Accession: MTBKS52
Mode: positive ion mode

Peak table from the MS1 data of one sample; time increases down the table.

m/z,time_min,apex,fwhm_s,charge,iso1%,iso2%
468.389,12.72,4.6e1,6,-,-,-
546.321,12.73,7.0e1,4,-,-,-
580.331,12.73,3.2e1,5,-,-,-
112.515,12.73,2.4e1,4,-,-,-
138.981,12.73,1.3e1,5,-,-,-
130.967,12.74,1.4e1,3,-,-,-
195.996,12.74,1.4e1,3,-,-,-
496.411,12.76,1.3e1,4,-,-,-
622.370,12.77,7.4e1,4,1,34,-
303.689,12.77,3.6e1,4,-,-,-
335.264,12.78,2.8e1,8,-,-,-
128.957,12.78,1.9e1,4,-,-,-
137.962,12.78,1.5e1,4,-,-,-
101.011,12.78,1.3e1,4,-,-,-
482.417,12.78,1.2e1,2,-,-,-
184.079,12.78,1.2e1,5,-,-,-
158.963,12.79,4.5e1,22,-,-,-
186.972,12.79,3.4e1,4,-,-,-
100.011,12.79,1.9e1,18,-,-,-
517.375,12.79,1.4e1,3,-,-,-
115.966,12.79,3.3e1,44,-,-,-
141.961,12.80,4.3e1,4,-,-,-
407.338,12.80,3.4e1,12,-,-,-
143.963,12.83,3.4e1,5,-,-,-
128.950,12.83,1.5e1,4,-,-,-
604.201,12.84,1.2e1,3,-,-,-
167.994,12.84,1.2e1,3,-,-,-
140.994,12.85,3.2e1,11,-,-,-
112.519,12.85,2.4e1,11,-,-,-
471.260,12.85,1.6e1,5,-,-,-
165.992,12.85,2.3e1,4,-,-,-
568.197,12.85,1.2e1,5,-,-,-
430.319,12.86,1.4e1,5,-,-,-
154.972,12.87,2.4e1,5,-,-,-
363.313,12.88,3.9e1,9,-,-,-
186.978,12.88,3.4e1,6,-,-,-
408.363,12.88,2.9e1,10,-,-,-
165.988,12.88,1.5e1,4,-,-,-
531.270,12.89,5.5e1,8,-,-,-
335.269,12.89,2.7e1,3,-,-,-
